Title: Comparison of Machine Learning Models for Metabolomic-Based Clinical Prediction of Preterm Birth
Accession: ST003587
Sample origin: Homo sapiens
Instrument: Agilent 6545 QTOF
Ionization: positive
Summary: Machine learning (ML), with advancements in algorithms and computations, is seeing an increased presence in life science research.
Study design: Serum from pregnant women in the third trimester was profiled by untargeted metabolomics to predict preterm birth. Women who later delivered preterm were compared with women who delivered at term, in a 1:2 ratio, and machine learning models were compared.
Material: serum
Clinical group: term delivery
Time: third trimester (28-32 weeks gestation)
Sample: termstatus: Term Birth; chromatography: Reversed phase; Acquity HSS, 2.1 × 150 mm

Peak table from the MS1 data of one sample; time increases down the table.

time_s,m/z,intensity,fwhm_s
596,365.192,9.1e2,4
597,568.335,2.5e3,4
597,718.529,2.2e3,10
597,373.237,1.8e3,10
597,317.207,9.5e2,10
597,510.347,3.0e3,12
597,292.653,1.3e3,4
597,84.960,1.3e3,18
597,280.190,1.3e3,4
597,315.194,1.3e3,4
597,484.382,1.1e3,8
598,292.654,1.3e3,5
598,489.338,6.4e3,7
598,310.155,4.3e3,3
598,194.593,1.2e3,4
598,161.096,1.8e3,4
598,393.157,9.7e2,4
599,299.160,2.5e3,4
599,185.588,2.5e3,4
599,648.931,1.8e3,13
599,249.182,1.4e3,8
599,294.205,1.3e3,4
599,215.106,1.2e3,4
599,101.950,9.9e2,17
599,370.257,1.9e3,4
599,237.112,9.9e2,4
599,570.354,2.0e3,4
599,209.117,1.6e3,3
600,487.832,5.8e3,10
600,491.313,1.6e3,10
600,206.101,1.2e3,4
600,269.137,1.2e3,3
600,363.156,8.7e2,4
600,332.220,8.3e2,4
600,89.507,1.4e3,20
600,626.918,2.7e3,9
600,630.399,1.0e3,11
601,479.319,1.3e3,12
601,125.986,2.5e3,18
601,476.273,4.7e3,3
601,246.623,2.8e3,4
601,70.991,1.8e3,20
601,437.211,1.1e3,4
601,485.354,8.7e2,11
602,629.396,4.0e3,11
602,488.334,2.9e3,10
602,608.386,1.3e3,9
602,157.083,1.1e3,17
602,331.187,3.4e3,7
602,495.293,1.7e3,3
602,517.336,8.9e2,5
603,269.208,1.7e3,7
603,469.300,1.4e3,16
603,457.305,1.3e3,14
603,504.309,1.3e3,4
603,118.122,1.2e3,19
603,313.234,8.4e2,6
603,465.819,4.5e3,15
603,327.192,2.6e3,4
603,605.407,1.9e3,14
603,505.309,1.3e3,5
603,257.150,9.0e2,3
603,674.503,2.2e3,10
603,329.207,1.8e3,4
604,467.260,5.8e3,2
604,607.383,4.8e3,13
604,140.068,3.1e3,2
604,534.359,9.1e2,1
604,596.390,8.2e2,14
604,604.905,2.9e3,13
604,279.194,9.0e2,4
604,603.297,2.4e3,9
604,962.592,1.1e3,6
605,830.549,1.0e3,2
605,597.279,8.9e2,9
605,534.292,2.0e3,6
605,595.255,9.1e2,6
605,957.630,8.3e2,13
605,799.979,1.1e3,6
606,580.290,2.9e3,6
606,526.301,1.9e3,5
606,276.633,1.7e3,7
606,522.795,1.6e3,4
606,771.963,1.2e3,4
606,275.632,1.1e3,6
606,297.146,5.0e3,7
606,762.978,4.8e3,3
606,524.298,4.1e3,4
606,298.144,2.4e3,6
606,295.643,1.5e3,6
606,459.246,1.1e3,6
606,591.260,8.3e2,6
606,296.145,1.9e3,6
606,523.297,1.8e3,4
606,796.971,1.0e3,4
606,277.630,8.7e2,6
606,535.292,8.2e2,6
607,913.605,2.1e3,8
607,787.985,1.0e3,4
607,540.319,3.9e3,5
